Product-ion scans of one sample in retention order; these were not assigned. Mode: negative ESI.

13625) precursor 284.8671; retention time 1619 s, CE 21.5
112.984:19 158.889:10 184.873:6 252.877:100

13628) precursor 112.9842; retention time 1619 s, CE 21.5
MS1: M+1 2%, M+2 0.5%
68.994:100 112.984:10

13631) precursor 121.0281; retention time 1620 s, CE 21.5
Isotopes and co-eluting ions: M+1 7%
57.242:3 68.400:3 70.752:19 121.028:100

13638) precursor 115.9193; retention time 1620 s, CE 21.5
99.924:11 115.919:100

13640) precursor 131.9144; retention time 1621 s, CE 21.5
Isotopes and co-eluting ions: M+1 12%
99.924:12 100.932:7 115.919:100

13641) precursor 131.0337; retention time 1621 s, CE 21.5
85.065:24 87.044:64 99.924:57 113.925:100 131.034:34

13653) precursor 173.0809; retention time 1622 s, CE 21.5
59.012:10 99.924:9 111.080:55 115.919:13 129.091:10 129.878:23 144.818:7 173.081:100

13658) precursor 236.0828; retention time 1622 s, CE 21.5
62.922:10 91.930:13 94.965:11 103.919:28 107.925:10 174.009:25 176.025:56 178.040:100 190.927:14 203.941:12 204.939:19 236.080:38

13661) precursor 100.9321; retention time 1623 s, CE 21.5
69.944:12 100.932:100

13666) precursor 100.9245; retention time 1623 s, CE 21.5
71.053:7 71.058:7 100.925:100

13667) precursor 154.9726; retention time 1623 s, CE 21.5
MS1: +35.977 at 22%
58.990:13 60.986:29 68.994:18 111.080:4 112.984:100

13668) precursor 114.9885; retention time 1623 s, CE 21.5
68.994:56 69.997:5 97.930:20 99.924:100 100.060:5 101.863:5 110.861:4

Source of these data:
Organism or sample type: Solanum lycopersicum
Instrument: Thermo Q Exactive Plus Orbitrap
Sample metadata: material: roots; extract: isopropanol/chloroform/methanol lipid extraction; method: C30 reversed phase, negative mode; strain: Moneymaker; treatment: control (no waterlogging); chromatography: Reversed phase; Thermo Accucore C30 (150 x 2.1mm,2.6um)
Project: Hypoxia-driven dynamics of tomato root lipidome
